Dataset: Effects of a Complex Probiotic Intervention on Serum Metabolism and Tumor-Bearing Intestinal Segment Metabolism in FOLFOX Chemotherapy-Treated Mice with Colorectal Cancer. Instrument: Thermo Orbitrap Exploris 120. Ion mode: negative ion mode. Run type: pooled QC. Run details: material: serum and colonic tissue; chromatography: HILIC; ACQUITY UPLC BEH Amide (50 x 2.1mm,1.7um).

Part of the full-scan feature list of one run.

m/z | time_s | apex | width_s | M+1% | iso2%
111.019 | 130 | 5.0e5 | 4 | - | -
239.986 | 130 | 4.3e5 | 3 | - | -
216.980 | 130 | 3.7e5 | 3 | - | -
594.339 | 130 | 3.6e5 | 3 | 28 | -
269.053 | 130 | 2.0e5 | 4 | - | -
281.175 | 130 | 1.3e5 | 6 | - | -
271.050 | 130 | 7.4e4 | 4 | - | -
233.077 | 130 | 7.4e4 | 4 | - | -
199.169 | 130 | 7.1e4 | 45 | - | -
223.027 | 130 | 6.8e4 | 34 | - | -
255.046 | 130 | 6.0e4 | 24 | - | -
148.040 | 130 | 3.7e4 | 18 | - | -
331.263 | 130 | 2.5e4 | 22 | - | -
231.027 | 130 | 5.1e5 | 4 | - | -
445.076 | 130 | 3.0e5 | 3 | - | -
291.039 | 130 | 1.5e5 | 3 | - | -
508.071 | 130 | 1.5e5 | 3 | - | -
311.185 | 130 | 9.9e4 | 4 | - | -
151.948 | 130 | 5.6e4 | 4 | - | -
325.183 | 130 | 4.6e4 | 6 | - | -
437.289 | 130 | 4.2e4 | 8 | - | -
215.053 | 131 | 1.2e6 | 4 | 8 | -
407.279 | 131 | 1.0e6 | 4 | 30 | -
570.339 | 131 | 9.7e5 | 4 | 30 | 6
283.190 | 131 | 8.6e5 | 5 | 20 | -
185.042 | 131 | 7.3e5 | 3 | - | -
134.894 | 131 | 5.3e5 | 14 | - | -
147.066 | 131 | 4.4e5 | 3 | - | -
607.346 | 131 | 4.3e5 | 3 | - | -
511.326 | 131 | 3.0e5 | 3 | - | -
261.028 | 131 | 2.9e5 | 3 | - | -
600.350 | 131 | 1.8e5 | 4 | - | -
245.083 | 131 | 1.5e5 | 5 | - | -
129.019 | 131 | 1.4e5 | 9 | - | -
286.034 | 131 | 1.2e5 | 3 | - | -
241.118 | 131 | 1.1e5 | 4 | - | -
573.314 | 131 | 1.1e5 | 4 | - | -
193.071 | 131 | 9.8e4 | 3 | - | -
622.370 | 131 | 8.1e4 | 4 | - | -
135.894 | 131 | 6.8e4 | 10 | - | -
143.033 | 131 | 6.4e4 | 5 | - | -
177.040 | 131 | 6.3e4 | 14 | - | -
220.178 | 131 | 6.2e4 | 7 | - | -
145.050 | 131 | 5.3e4 | 3 | - | -
221.800 | 131 | 4.6e4 | 10 | - | -
169.833 | 131 | 4.4e4 | 12 | - | -
253.020 | 131 | 3.8e4 | 16 | - | -
242.014 | 131 | 3.5e4 | 16 | - | -
84.990 | 131 | 3.0e4 | 8 | - | -
132.900 | 131 | 2.9e4 | 4 | - | -
205.993 | 131 | 2.9e4 | 4 | - | -
189.040 | 132 | 1.7e6 | 3 | - | -
287.057 | 132 | 3.1e5 | 3 | - | -
496.303 | 132 | 2.7e5 | 2 | 51 | -
136.891 | 132 | 1.5e5 | 14 | - | -
596.354 | 132 | 1.5e5 | 3 | - | -
154.947 | 132 | 8.2e4 | 7 | - | -
231.067 | 132 | 7.4e4 | 6 | - | -
190.858 | 132 | 6.9e4 | 11 | - | -
635.282 | 132 | 6.1e4 | 7 | - | -
133.050 | 132 | 6.0e4 | 5 | - | -
248.972 | 132 | 5.9e4 | 18 | - | -
222.951 | 132 | 4.3e4 | 26 | - | -
237.185 | 132 | 4.2e4 | 8 | - | -
255.159 | 133 | 7.3e5 | 3 | 16 | -
246.991 | 133 | 6.1e5 | 3 | - | -
257.175 | 133 | 3.8e5 | 4 | - | -
277.110 | 133 | 1.9e5 | 4 | - | -
225.926 | 133 | 1.3e5 | 17 | - | -
211.946 | 133 | 9.0e4 | 14 | - | -
187.027 | 133 | 6.8e4 | 4 | - | -
243.898 | 133 | 6.3e4 | 16 | - | -
634.334 | 133 | 4.3e4 | 3 | - | -
302.054 | 133 | 2.7e5 | 4 | - | -
556.324 | 133 | 1.5e5 | 3 | - | -
173.025 | 133 | 6.8e4 | 13 | - | -
165.837 | 133 | 5.8e4 | 12 | - | -
564.329 | 133 | 5.6e4 | 4 | - | -
144.012 | 133 | 4.3e4 | 4 | - | -
225.795 | 133 | 2.3e4 | 6 | - | -
117.055 | 134 | 1.3e5 | 5 | - | -
540.329 | 134 | 1.2e5 | 4 | - | -
165.076 | 134 | 9.4e4 | 3 | - | -
263.094 | 134 | 6.5e4 | 4 | - | -
232.997 | 134 | 5.2e4 | 4 | - | -
187.056 | 134 | 5.0e4 | 5 | - | -
186.034 | 134 | 3.9e4 | 4 | - | -
187.009 | 134 | 3.8e4 | 5 | - | -
171.056 | 134 | 2.9e4 | 17 | - | -
133.031 | 134 | 2.8e4 | 7 | - | -
215.072 | 135 | 1.2e6 | 3 | - | -
73.029 | 135 | 7.8e5 | 2 | - | -
214.076 | 135 | 3.0e5 | 3 | - | -
263.113 | 135 | 2.9e5 | 3 | - | -
284.124 | 135 | 8.6e4 | 3 | - | -
509.238 | 135 | 6.5e4 | 3 | - | -
142.975 | 135 | 4.8e4 | 5 | - | -
315.162 | 135 | 4.7e4 | 4 | - | -
243.967 | 135 | 4.2e4 | 10 | - | -
207.050 | 135 | 4.0e4 | 7 | - | -
115.076 | 135 | 3.3e4 | 6 | - | -
182.929 | 135 | 2.6e4 | 7 | - | -
246.096 | 135 | 2.4e4 | 9 | - | -
226.012 | 135 | 2.3e4 | 6 | - | -
242.077 | 136 | 7.8e5 | 4 | 10 | -
202.987 | 136 | 2.1e5 | 5 | - | -
127.001 | 136 | 2.0e5 | 7 | - | -
344.013 | 136 | 1.7e5 | 4 | - | -
301.020 | 136 | 1.6e5 | 4 | - | -
158.118 | 136 | 9.6e4 | 4 | - | -
288.083 | 136 | 9.5e4 | 3 | - | -
188.971 | 136 | 6.7e4 | 4 | - | -
355.075 | 136 | 6.4e4 | 3 | - | -
278.054 | 136 | 6.2e4 | 3 | - | -
316.994 | 136 | 4.8e4 | 3 | - | -
350.064 | 136 | 4.7e4 | 3 | - | -
395.099 | 136 | 4.7e4 | 4 | - | -
189.112 | 136 | 4.6e4 | 3 | - | -
371.048 | 136 | 4.2e4 | 2 | - | -
669.083 | 136 | 3.5e4 | 3 | - | -
274.061 | 136 | 2.7e4 | 8 | - | -
253.030 | 136 | 2.6e4 | 17 | - | -
119.976 | 136 | 2.3e4 | 16 | - | -
306.057 | 136 | 1.6e6 | 4 | 12 | -
328.039 | 136 | 8.1e5 | 4 | 8 | -
269.066 | 136 | 4.2e5 | 3 | - | -
153.030 | 136 | 1.6e5 | 4 | - | -
253.144 | 136 | 1.5e5 | 7 | - | -
188.092 | 136 | 1.4e5 | 4 | - | -
487.130 | 136 | 1.2e5 | 3 | - | -
183.040 | 136 | 9.3e4 | 4 | - | -
265.043 | 136 | 5.3e4 | 4 | - | -
302.098 | 136 | 4.8e4 | 4 | - | -
244.059 | 136 | 4.3e4 | 3 | - | -
401.971 | 136 | 3.6e4 | 3 | - | -
225.185 | 136 | 3.3e4 | 27 | - | -
249.185 | 137 | 6.0e4 | 5 | - | -
697.355 | 137 | 3.7e4 | 4 | - | -
296.230 | 137 | 2.5e4 | 12 | - | -
209.948 | 138 | 6.1e5 | 15 | 12 | -
393.264 | 138 | 1.2e5 | 3 | - | -
346.140 | 138 | 5.5e4 | 3 | - | -
192.855 | 138 | 4.1e4 | 11 | - | -
236.004 | 138 | 4.1e4 | 27 | - | -
213.185 | 138 | 2.6e4 | 14 | - | -
217.877 | 138 | 2.4e4 | 20 | - | -
177.030 | 138 | 2.3e4 | 11 | - | -
357.213 | 138 | 1.5e5 | 4 | - | -
271.191 | 138 | 1.0e5 | 9 | - | -
263.165 | 138 | 6.7e4 | 4 | - | -
255.214 | 138 | 3.1e4 | 7 | - | -
228.204 | 138 | 2.5e4 | 20 | - | -
307.154 | 139 | 9.8e4 | 5 | - | -
194.045 | 139 | 3.8e4 | 5 | - | -
216.980 | 140 | 2.0e5 | 4 | - | -
106.041 | 140 | 1.9e5 | 18 | - | -
145.014 | 140 | 1.5e5 | 18 | - | -
261.007 | 140 | 6.9e4 | 5 | - | -
129.019 | 140 | 5.9e4 | 3 | - | -
99.008 | 140 | 5.1e4 | 3 | - | -
274.104 | 140 | 4.2e4 | 9 | - | -
230.996 | 141 | 1.6e6 | 3 | 10 | 5
277.073 | 141 | 2.4e5 | 11 | 8 | -
267.159 | 141 | 8.5e4 | 5 | - | -
252.978 | 141 | 8.5e4 | 3 | - | -
353.929 | 141 | 7.4e4 | 3 | - | -
276.076 | 141 | 7.0e4 | 8 | - | -
268.952 | 141 | 5.7e4 | 3 | - | -
410.199 | 141 | 5.5e4 | 5 | - | -
315.974 | 141 | 5.2e4 | 3 | - | -
337.955 | 141 | 4.6e4 | 3 | - | -
357.135 | 141 | 3.2e4 | 4 | - | -
840.574 | 141 | 2.2e4 | 11 | - | -
269.175 | 142 | 3.3e5 | 5 | 19 | -
223.170 | 142 | 6.0e4 | 6 | - | -
617.272 | 142 | 4.8e4 | 5 | - | -
227.103 | 142 | 3.5e4 | 3 | - | -
141.016 | 142 | 1.5e6 | 6 | - | -
686.329 | 142 | 9.2e4 | 3 | - | -
412.216 | 142 | 4.6e4 | 3 | - | -
261.124 | 142 | 4.6e4 | 2 | - | -
257.175 | 143 | 2.4e5 | 6 | 16 | -
662.329 | 143 | 8.6e4 | 3 | - | -
530.278 | 143 | 2.8e4 | 8 | - | -
220.082 | 144 | 4.6e4 | 6 | - | -
295.154 | 144 | 4.5e4 | 6 | - | -
186.077 | 144 | 3.4e4 | 7 | - | -
224.803 | 144 | 3.0e4 | 18 | - | -
283.077 | 145 | 1.4e6 | 5 | 10 | 2
188.082 | 145 | 6.4e5 | 4 | 10 | -
242.051 | 145 | 5.5e5 | 10 | 6 | -
251.078 | 145 | 7.9e4 | 5 | - | -
638.329 | 145 | 5.8e4 | 3 | - | -
221.800 | 145 | 3.3e4 | 5 | - | -
101.060 | 145 | 2.6e4 | 17 | - | -
215.032 | 145 | 7.8e5 | 9 | 7 | 32
256.058 | 145 | 4.3e5 | 5 | 10 | 32
386.200 | 145 | 2.0e5 | 3 | 20 | -
690.289 | 145 | 9.1e4 | 2 | - | -
525.033 | 145 | 8.6e4 | 4 | - | -
